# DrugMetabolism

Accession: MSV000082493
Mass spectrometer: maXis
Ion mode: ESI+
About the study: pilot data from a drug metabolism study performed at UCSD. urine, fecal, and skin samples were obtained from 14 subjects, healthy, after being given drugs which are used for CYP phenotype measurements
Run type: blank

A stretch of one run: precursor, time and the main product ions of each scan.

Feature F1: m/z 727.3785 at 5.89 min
strong (>30%): 117.0871 175.1298 233.1720 337.1042
medium (5-30%): 108.0831 157.1193 166.1248 177.1168 186.1244 215.1474 338.1058 447.2974 725.4915 725.8224

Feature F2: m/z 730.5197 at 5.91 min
strong (>30%): 117.0867 137.1040 233.1736 337.1065
medium (5-30%): 81.0261 108.0834 115.0722 157.1216 166.1252 175.1302 215.1447 338.1100 447.2914 679.4496

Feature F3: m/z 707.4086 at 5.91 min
strong (>30%): 365.1352
medium (5-30%): 117.0869 137.1039 337.1048 366.1385 367.1395
weak (<5%): 87.0415 166.1267 195.8021 338.1165 367.1904 393.3058 448.3099 542.0551

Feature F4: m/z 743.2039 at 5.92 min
strong (>30%): 115.0704 166.1297 233.1750 239.0906 273.1830 299.0568 306.8568 320.2502 337.1034 371.2386 389.2568 448.2959 525.3608 743.2044

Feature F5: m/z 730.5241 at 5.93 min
strong (>30%): 101.0930 108.0825 117.0870 137.1065 157.1212 166.1252 175.1308 215.1528 233.1715 291.2167 337.1064 563.3751
medium (5-30%): 157.0987 195.1457

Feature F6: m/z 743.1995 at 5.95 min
strong (>30%): 175.1304 186.1245 233.1735 269.2155 271.1515 300.1974 337.1070 338.1100 438.2932 722.7023 735.4715 737.4991 741.5351 741.5872

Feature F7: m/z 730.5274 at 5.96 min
strong (>30%): 108.0829 117.0875 166.1255 175.1303 215.1484 447.2923
medium (5-30%): 101.0922 137.1010 233.1756 244.1679 291.2101 505.3323 563.3775 621.4166

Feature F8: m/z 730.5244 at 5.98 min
strong (>30%): 99.0761 101.0908 115.0711 117.0860 137.1099 166.1250 175.1303 195.1456 215.1476 233.1740 291.2150 337.1069 389.2543 447.2953

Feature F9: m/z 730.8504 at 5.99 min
strong (>30%): 108.0826 117.0869 137.1057 157.1163 166.1250 175.1304 186.1213 195.1472 195.8011 215.1476 233.1750 244.1689 273.1875 291.2195

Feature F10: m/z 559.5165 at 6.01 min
strong (>30%): 559.5218
medium (5-30%): 173.0791 337.1068 342.8756 402.7402
weak (<5%): 99.0528 175.0617 333.0313 351.2204 393.2178 459.3211 492.6858 501.1781 538.6968

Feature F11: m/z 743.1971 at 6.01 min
strong (>30%): 99.0787 149.0489 252.8242 302.2056 305.8690 337.1137 360.0349 380.2488 447.3017 468.3145 496.3181 525.8785 584.3874 737.4952

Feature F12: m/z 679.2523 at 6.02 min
strong (>30%): 337.1041 365.1371
medium (5-30%): 338.1071 366.1406
weak (<5%): 89.0560 233.0995 243.1126 280.2643 338.1400 365.7179 365.7901 367.1394 368.1312 677.5482

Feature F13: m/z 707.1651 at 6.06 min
strong (>30%): 365.1352 707.1696
medium (5-30%): 337.1063 356.0701 357.0714 366.1423 367.1435 371.1003 373.1002 374.1048
weak (<5%): 355.0736 358.0648 372.1026 431.1050

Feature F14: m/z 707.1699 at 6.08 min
strong (>30%): 365.1373 707.1687
medium (5-30%): 301.0594 337.1041 366.1363 367.1401 372.0983
weak (<5%): 99.0769 338.1113 356.0759 357.0678 361.0217 445.1197 682.0342

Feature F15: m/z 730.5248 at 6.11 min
strong (>30%): 87.0394 99.0767 101.0921 108.0816 117.0871 137.1048 166.1262 175.1312 186.1231 215.1493 233.1747 447.2971 505.3339
medium (5-30%): 195.1458

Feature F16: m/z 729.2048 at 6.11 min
strong (>30%): 108.0826 117.0864 137.1045 157.1199 166.1253 175.1328 195.1476 195.8068 206.1400 215.1484 233.1715 259.8470 447.2943 563.3789

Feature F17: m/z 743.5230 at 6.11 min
strong (>30%): 99.0803 108.0844 117.0885 175.1313 228.8135 233.1776 287.1927 325.2210 525.3442
medium (5-30%): 159.1281 239.1444 409.7664 438.2991 496.3249

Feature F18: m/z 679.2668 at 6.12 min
strong (>30%): 337.1052 365.1357
medium (5-30%): 338.1103 366.1411
weak (<5%): 243.1069 253.1031 297.2840 339.1037 677.5781

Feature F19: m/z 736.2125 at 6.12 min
strong (>30%): 81.0250 175.1343 215.1470 247.8270 273.1904 302.2076 305.8704 409.2708 409.7696 438.2881 467.3092 496.3268 525.3490 525.8602

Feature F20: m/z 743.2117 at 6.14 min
strong (>30%): 115.0698 117.0855 166.1252 175.1330 233.1788 283.2571 291.2170 313.1878 365.1355 380.2416 415.2512 467.3083 467.8018 739.0018

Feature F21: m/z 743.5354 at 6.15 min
strong (>30%): 87.0380 157.1203 175.1297 233.1683 273.1869 282.7003 284.2647 306.2000 325.2185 337.1006 438.7881 496.3280 583.3968 743.5289

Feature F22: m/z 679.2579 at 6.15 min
strong (>30%): 337.1043 365.1360
medium (5-30%): 338.1081 366.1400
weak (<5%): 115.0770 225.1598 339.1098 365.0774 365.2094 367.1411 367.1802 434.3696

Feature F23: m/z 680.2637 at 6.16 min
strong (>30%): 337.1053 365.1365
medium (5-30%): 338.1093 366.1386
weak (<5%): 339.1087 367.1416 677.4489 677.5748

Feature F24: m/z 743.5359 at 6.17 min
strong (>30%): 99.0752 117.0885 157.1234 173.1178 175.1359 228.8180 233.1741 247.8528 305.8786 337.0944 344.8914 411.1888 496.8311 679.4666

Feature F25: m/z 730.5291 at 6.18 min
strong (>30%): 108.0822 117.0883 137.1032 166.1270 175.1315 195.1468 215.1474 233.1729 447.2918
medium (5-30%): 115.0716 157.1188 186.1236 244.1676 505.3380

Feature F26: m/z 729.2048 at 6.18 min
strong (>30%): 87.0404 108.0829 115.0719 117.0876 137.1046 166.1265 175.1298 186.1233 195.1476 215.1439 233.1743 389.2523
medium (5-30%): 99.0768 157.1211

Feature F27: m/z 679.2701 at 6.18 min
strong (>30%): 337.1055 365.1367 366.1414
medium (5-30%): 338.1079
weak (<5%): 339.1112 367.1370 382.1750 666.6309 672.1843 677.3977

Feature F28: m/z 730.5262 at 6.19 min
strong (>30%): 101.0917 108.0831 115.0710 117.0873 137.1031 157.1188 166.1259 175.1311 186.1234 195.8022 215.1509 233.1747 244.1663
medium (5-30%): 389.2511

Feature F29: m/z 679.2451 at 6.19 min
strong (>30%): 337.1054 365.1358
medium (5-30%): 338.1090 366.1386
weak (<5%): 339.1047 365.0311 367.1420 481.2338 591.9581 662.6502

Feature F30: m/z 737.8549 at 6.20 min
strong (>30%): 175.1329 186.1229 247.8294 380.2448 409.2693 409.7711 438.2851 438.7937 447.2987 496.3285 496.8327 505.3360 525.8555 554.3719

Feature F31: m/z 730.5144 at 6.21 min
strong (>30%): 99.0781 108.0825 115.0713 117.0883 137.1029 157.1192 166.1262 175.1309 186.1248 195.1459 215.1494 233.1728 234.8334 447.2949

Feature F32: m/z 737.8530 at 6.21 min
strong (>30%): 99.0789 233.1758 267.1798 273.1830 286.8581 380.2474 380.7476 409.2706 438.2884 438.7895 447.2893 467.3069 496.3346 525.3533

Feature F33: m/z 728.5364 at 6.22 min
strong (>30%): 99.0762 108.0819 115.0725 117.0885 137.1043 157.1172 166.1275 175.1323 195.1459 215.1495 233.1735 291.2160 447.2889 563.3687

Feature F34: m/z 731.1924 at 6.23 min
strong (>30%): 87.0404 108.0831 115.0716 117.0868 137.1048 157.1196 166.1263 175.1310 186.1208 195.1487 215.1458 233.1743 389.2503 679.4647

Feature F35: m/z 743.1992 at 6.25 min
strong (>30%): 101.0948 117.0872 175.1343 234.1765 291.2226 407.2895 409.2643 501.3023 737.5211
medium (5-30%): 244.1683 289.1985 319.1774 532.3293 632.9459

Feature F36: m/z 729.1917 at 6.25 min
strong (>30%): 87.0399 108.0829 117.0885 137.1049 166.1262 175.1314 186.1238 215.1489 233.1743 244.1647 447.2926 621.4254 679.4581
medium (5-30%): 505.3325

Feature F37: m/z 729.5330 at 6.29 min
strong (>30%): 99.0766 108.0814 117.0873 137.1042 166.1258 175.1310 186.1232 195.1466 215.1513 233.1760 244.1680 273.1884 447.2957 505.3354

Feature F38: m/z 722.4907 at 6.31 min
strong (>30%): 108.0826 117.0888 137.1028 166.1266 175.1311 233.1732 663.4565 664.4556
medium (5-30%): 115.0718 157.1222 195.1491 551.3240 607.3918 685.4320

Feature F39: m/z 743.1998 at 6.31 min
strong (>30%): 108.0849 117.0864 175.1326 177.1185 195.1428 232.1123 233.1734 283.2598 301.0587 328.1909 409.2958 496.3352 720.9700 740.0280

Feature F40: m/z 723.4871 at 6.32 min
strong (>30%): 117.0881 175.1307 233.1749 551.3282 607.3923 663.4542 685.4364
medium (5-30%): 108.0806 115.0719 495.2665 608.3961 664.4554 665.4626 686.4421

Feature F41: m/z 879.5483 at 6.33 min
strong (>30%): 217.1036
medium (5-30%): 218.1072 337.0982 365.1379 549.9008 756.1522 797.0541 823.8956
weak (<5%): 191.0953 216.1129 744.2566 757.4880 801.6133 822.2433

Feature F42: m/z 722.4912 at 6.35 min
strong (>30%): 117.0878 175.1307 551.3293 607.3912 663.4558 664.4563
medium (5-30%): 108.0822 137.1018 233.1731 291.2170 439.2052 495.2656 608.3921 685.4346

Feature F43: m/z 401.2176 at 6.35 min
strong (>30%): 352.6797 377.9997 399.3073
medium (5-30%): 115.9585 117.9543 163.0769 262.0475 299.1657 353.1824 353.6763 357.9972 361.1864 361.6927 399.2559

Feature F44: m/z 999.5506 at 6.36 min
strong (>30%): 337.1058
medium (5-30%): 338.1060 685.4346 686.4430
weak (<5%): 333.2073 337.0263 339.1085 340.1163 359.0043 622.0245 728.4618 837.0748 899.1660 999.5580

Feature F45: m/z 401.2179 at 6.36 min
strong (>30%): 352.6789 353.1816 353.6736 368.0015 378.0059 378.9976 399.3071
medium (5-30%): 115.9587 163.0742 354.6781 377.0025 387.0034 387.9978 401.2167

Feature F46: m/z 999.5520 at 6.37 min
strong (>30%): 337.1053
medium (5-30%): 338.1078 685.4398 686.4385
weak (<5%): 297.0823 327.0558 335.1904 339.1064 406.9800 508.8036 638.9831 663.4408 687.4446 999.5450

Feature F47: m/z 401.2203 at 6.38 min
strong (>30%): 163.0745 352.6819 353.1812 353.6755 354.1755 378.0041 399.3102
medium (5-30%): 336.9891 338.9964 358.9999 368.0036 369.0059 379.0005 387.0081

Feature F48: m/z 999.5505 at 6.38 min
strong (>30%): 337.1052
medium (5-30%): 338.1083 339.1158 685.4382 686.4387
weak (<5%): 133.9724 191.0872 333.2076 341.2632 687.4387 771.1331 939.4588 973.3970

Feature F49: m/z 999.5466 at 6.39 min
strong (>30%): 337.1049
medium (5-30%): 338.1078 685.4311 686.4385
weak (<5%): 320.1786 339.1100 409.1037 459.2673 686.4970 687.4435 999.5579

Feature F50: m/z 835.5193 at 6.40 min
strong (>30%): 173.0768
medium (5-30%): 117.0853 137.1025 174.0785 234.2324 244.1642 264.1923 391.0580 408.3127 438.3036 441.3051 554.3802 582.8810 757.3467

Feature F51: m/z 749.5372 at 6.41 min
strong (>30%): 745.5084 745.8450
medium (5-30%): 81.0279 108.0840 115.0756 137.1077 175.1312 186.1208 195.1456 215.1488 233.1781 745.1756 746.1843 746.5264

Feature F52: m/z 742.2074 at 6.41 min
strong (>30%): 117.0847 175.1320 233.1730 291.2196 299.0621 355.0714 359.0328 409.2695 438.7848 495.3349 503.1058 621.4310 739.5240 740.0189

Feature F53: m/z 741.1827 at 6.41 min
strong (>30%): 99.0761 117.0857 175.1317 244.1650 247.8270 299.0635 302.2064 325.2222 409.2661 438.2873 467.3039 496.3312 583.3898 739.5216

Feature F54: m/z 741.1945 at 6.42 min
strong (>30%): 299.0621 300.0623 503.1050
medium (5-30%): 117.0878 175.1305 239.0934 355.0683 359.0316 380.2452 409.7664 415.0345 429.0903 438.2912 739.5226

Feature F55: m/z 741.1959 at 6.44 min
strong (>30%): 117.0873 157.1193 175.1324 186.1228 233.1735 239.0937 247.8307 267.1784 299.0587 380.2463 429.0868 438.2884 503.1029 739.5165

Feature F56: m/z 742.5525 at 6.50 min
strong (>30%): 99.0759 117.0890 175.1311 233.1735
medium (5-30%): 108.0795 118.0928 157.1213 166.1277 195.1477 291.2156 320.2374 325.2172 337.1020 367.2654

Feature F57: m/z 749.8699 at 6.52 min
strong (>30%): 117.0864 166.1254 175.1307 233.1750 244.1661
medium (5-30%): 157.1064 215.1413 234.1756 273.1867 291.2206 309.2746 427.3014 745.8478 746.1866

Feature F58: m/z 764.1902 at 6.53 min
strong (>30%): 117.0855 337.1000 764.1901
medium (5-30%): 87.0375 166.1324 173.0682 175.1279 193.7751 337.1714 338.1056 355.0880 416.2659 545.3885 737.4879

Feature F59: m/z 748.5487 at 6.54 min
strong (>30%): 117.0875 175.1315 745.1863 745.5091
medium (5-30%): 108.0850 116.0765 157.0968 157.1184 166.1269 186.1227 233.1731 744.8484 745.8492 746.5197

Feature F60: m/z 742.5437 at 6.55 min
strong (>30%): 108.0828 117.0887 137.1039 157.1190 175.1319 233.1762 234.1763 253.1662 337.1053 349.2588 447.2875
medium (5-30%): 215.1458 261.1315 739.5247
